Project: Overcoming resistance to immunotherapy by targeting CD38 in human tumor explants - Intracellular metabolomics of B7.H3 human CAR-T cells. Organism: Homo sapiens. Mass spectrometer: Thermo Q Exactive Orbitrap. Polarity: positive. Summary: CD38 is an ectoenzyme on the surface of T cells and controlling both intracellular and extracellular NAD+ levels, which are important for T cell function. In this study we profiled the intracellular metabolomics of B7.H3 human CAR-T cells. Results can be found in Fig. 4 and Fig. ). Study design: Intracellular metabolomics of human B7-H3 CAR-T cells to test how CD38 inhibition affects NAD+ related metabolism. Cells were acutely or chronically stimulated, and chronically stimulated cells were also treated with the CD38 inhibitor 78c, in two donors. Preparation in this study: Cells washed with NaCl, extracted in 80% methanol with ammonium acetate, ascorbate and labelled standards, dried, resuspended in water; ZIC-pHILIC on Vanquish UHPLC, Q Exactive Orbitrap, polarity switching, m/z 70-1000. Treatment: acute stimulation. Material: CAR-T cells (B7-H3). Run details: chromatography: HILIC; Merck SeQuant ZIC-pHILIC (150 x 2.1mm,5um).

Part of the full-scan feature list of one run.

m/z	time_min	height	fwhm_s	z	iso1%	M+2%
130.159	14.15	2.7e6	16	-	-	-
118.086	14.44	5.1e6	25	-	-	-
89.071	15.18	2.7e6	39	1	4	-
119.082	15.58	4.2e6	29	1	4	-
132.102	15.70	7.7e6	169	-	-	-
132.102	16.96	6.6e6	34	-	-	-
130.159	17.36	2.8e6	192	-	-	-
165.087	17.55	1.1e8	26	1	6	1
130.958	17.77	3.1e6	8	-	-	-
128.954	17.84	5.3e8	25	1	1	1
274.910	17.84	1.4e8	22	1	2	2
168.946	17.84	5.6e7	25	1	1	-
446.847	17.84	2.9e7	19	1	5	3
486.840	17.84	1.7e7	19	1	6	4
424.865	17.84	1.4e7	19	-	-	-
552.812	17.84	1.4e7	18	-	-	-
208.939	17.84	1.2e7	23	1	2	-
252.929	17.84	8.5e6	23	1	3	-
296.918	17.84	7.2e6	23	-	-	-
508.848	17.84	7.1e6	19	1	9	4
314.903	17.84	6.4e6	21	-	-	-
530.830	17.84	6.1e6	19	1	7	-
592.830	17.84	5.2e6	18	1	8	7
614.811	17.84	4.7e6	18	1	9	-
698.793	17.84	4.0e6	16	-	-	-
380.900	17.84	3.8e6	22	1	5	-
548.867	17.84	3.8e6	18	-	-	-
420.868	17.84	3.5e6	18	-	-	-
738.813	17.84	2.9e6	17	1	13	-
654.830	17.86	4.6e6	18	-	-	-
658.776	17.86	4.1e6	18	1	10	7
234.918	17.88	1.6e8	23	1	3	1
340.882	17.88	7.6e7	19	1	4	2
380.875	17.88	4.6e7	19	1	4	-
318.900	17.88	1.7e7	23	1	4	2
486.865	17.88	7.2e6	21	1	9	5
464.884	17.88	5.2e6	19	1	9	-
592.804	17.88	4.6e6	18	-	-	-
636.794	17.88	4.3e6	18	-	-	-
526.885	17.88	3.9e6	18	1	9	-
716.831	17.88	3.3e6	19	1	11	-
402.883	17.90	1.5e7	19	-	-	-
358.893	17.90	7.2e6	19	1	4	2
570.848	17.90	7.1e6	18	1	9	-
676.812	17.90	4.6e6	19	-	-	-
632.848	17.92	3.8e6	18	1	9	-
212.936	17.94	2.8e6	23	-	-	-
128.958	17.96	3.6e6	21	-	-	-
250.892	18.21	5.0e6	14	1	2	7
290.884	18.21	3.7e6	13	1	3	6
144.928	18.23	2.0e7	15	1	1	7
186.222	18.25	8.9e6	660	-	-	-
160.902	18.25	3.5e6	6	-	-	-
130.159	18.25	3.3e6	123	-	-	-
124.087	18.27	5.1e6	5	-	-	-
83.061	18.27	3.2e6	5	1	5	-
160.902	18.38	7.8e6	10	-	-	-
168.946	18.44	2.8e6	5	-	-	-
165.087	18.65	7.1e6	17	-	-	-
124.087	19.19	2.6e6	5	1	6	-
212.096	19.84	1.5e7	93	1	7	5
132.102	19.84	7.2e6	44	1	6	-
118.086	19.84	4.9e6	116	-	-	-
171.113	19.86	2.9e6	113	1	8	7
